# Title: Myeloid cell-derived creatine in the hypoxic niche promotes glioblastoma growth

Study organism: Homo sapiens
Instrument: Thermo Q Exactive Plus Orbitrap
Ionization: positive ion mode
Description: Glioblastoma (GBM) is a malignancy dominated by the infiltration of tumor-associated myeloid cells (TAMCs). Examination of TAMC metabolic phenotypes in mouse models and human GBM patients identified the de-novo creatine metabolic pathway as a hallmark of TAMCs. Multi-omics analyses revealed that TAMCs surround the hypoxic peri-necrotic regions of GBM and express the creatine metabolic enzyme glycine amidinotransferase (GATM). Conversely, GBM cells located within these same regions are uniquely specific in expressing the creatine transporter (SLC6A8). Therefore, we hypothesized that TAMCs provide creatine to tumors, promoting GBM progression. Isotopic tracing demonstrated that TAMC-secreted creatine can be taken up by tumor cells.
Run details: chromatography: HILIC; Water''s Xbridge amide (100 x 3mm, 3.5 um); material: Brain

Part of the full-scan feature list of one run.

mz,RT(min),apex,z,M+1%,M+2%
231.1126,3.41,2.3e5,-,-,-
202.1438,3.41,2.2e5,-,-,-
122.0964,3.41,1.6e5,-,-,-
189.1022,3.41,1.6e5,-,-,-
155.1065,3.41,1.5e5,-,-,-
276.1804,3.41,1.3e5,-,-,-
170.1287,3.41,1.2e5,-,-,-
120.0556,3.41,1.2e5,-,-,-
285.2057,3.41,1.1e5,-,-,-
302.2322,3.41,8.6e4,-,-,-
195.1491,3.44,1.5e6,1,16,-
636.3285,3.44,1.4e6,-,-,-
653.3551,3.44,9.6e5,-,-,-
321.2420,3.44,4.8e5,-,-,-
413.1720,3.44,4.2e5,-,-,-
674.2838,3.44,4.1e5,-,-,-
164.0738,3.44,3.7e5,-,-,-
287.2005,3.44,3.2e5,-,-,-
193.0971,3.44,2.0e5,-,-,-
429.2958,3.44,2.0e5,-,-,-
186.1125,3.44,1.7e5,-,-,-
166.0516,3.44,1.6e5,-,-,-
403.2241,3.44,1.6e5,-,-,-
402.2993,3.44,1.4e5,-,-,-
392.3155,3.44,1.3e5,-,-,-
391.1512,3.44,1.3e5,-,-,-
202.1801,3.44,1.2e5,-,-,-
423.2700,3.44,1.2e5,-,-,-
427.2520,3.44,8.2e4,-,-,-
436.1962,3.48,9.8e5,-,-,-
385.2343,3.48,8.7e5,1,33,-
592.3603,3.48,8.7e5,-,-,-
375.1927,3.48,7.7e5,1,23,-
457.1254,3.48,7.4e5,1,24,-
354.2634,3.48,7.1e5,-,-,-
854.5663,3.48,6.8e5,-,-,-
383.3009,3.48,6.3e5,-,-,-
358.2948,3.48,3.7e5,1,22,-
389.1721,3.48,3.6e5,-,-,-
178.1225,3.48,2.6e5,-,-,-
218.1174,3.48,2.3e5,-,-,-
154.0860,3.48,2.0e5,-,-,-
409.2693,3.48,1.6e5,-,-,-
419.1696,3.51,1.5e6,1,23,-
388.2690,3.51,7.7e5,1,24,-
834.5993,3.51,7.3e5,-,-,-
790.5724,3.51,6.6e5,1,49,-
401.1593,3.51,6.3e5,-,-,-
181.1334,3.51,5.8e5,-,-,-
176.1181,3.51,4.2e5,-,-,-
283.1173,3.51,4.0e5,-,-,-
382.2949,3.51,3.4e5,-,-,-
273.1596,3.51,1.7e5,-,-,-
156.1019,3.51,1.4e5,-,-,-
182.0319,3.51,1.1e5,-,-,-
62.0602,3.51,1.0e5,-,-,-
343.2587,3.51,9.6e4,-,-,-
223.1440,3.51,9.3e4,-,-,-
137.0458,3.51,9.3e4,-,-,-
806.5676,3.54,1.8e6,1,53,-
401.2086,3.54,1.8e6,1,27,9
830.5682,3.54,1.3e6,1,61,-
363.2527,3.54,1.2e6,1,24,-
836.5199,3.54,1.1e6,-,-,-
136.9401,3.54,1.1e6,-,-,-
375.3213,3.54,9.9e5,-,-,-
134.0731,3.54,9.6e5,-,-,-
199.0865,3.54,9.6e5,-,-,-
245.1283,3.54,6.6e5,-,-,-
225.1232,3.54,6.3e5,-,-,-
496.2091,3.54,3.0e5,-,-,-
210.0875,3.54,2.8e5,-,-,-
409.1984,3.54,2.0e5,-,-,-
84.0807,3.54,2.0e5,-,-,-
158.1175,3.54,1.8e5,-,-,-
432.3427,3.54,1.8e5,-,-,-
187.1263,3.54,1.7e5,-,-,-
157.0970,3.54,1.5e5,-,-,-
129.1022,3.54,1.5e5,-,-,-
116.1069,3.54,1.1e5,-,-,-
351.1928,3.57,1.8e6,1,17,-
173.1072,3.57,1.5e6,-,-,-
133.0709,3.57,1.3e6,-,-,-
196.0968,3.57,1.2e6,-,-,-
435.2850,3.57,7.4e5,1,29,-
251.1388,3.57,6.3e5,-,-,-
292.2268,3.57,5.1e5,-,-,-
275.1388,3.57,4.8e5,-,-,-
397.1769,3.57,4.3e5,-,-,-
188.1280,3.57,2.8e5,-,-,-
74.0964,3.57,2.2e5,-,-,-
346.3311,3.57,1.7e5,-,-,-
421.3059,3.57,1.6e5,-,-,-
423.1779,3.57,1.5e5,-,-,-
136.0756,3.57,1.4e5,-,-,-
131.1178,3.57,1.0e5,-,-,-
297.2422,3.61,8.2e5,-,-,-
377.2081,3.61,6.1e5,-,-,-
407.2040,3.61,5.6e5,-,-,-
363.1773,3.61,5.0e5,-,-,-
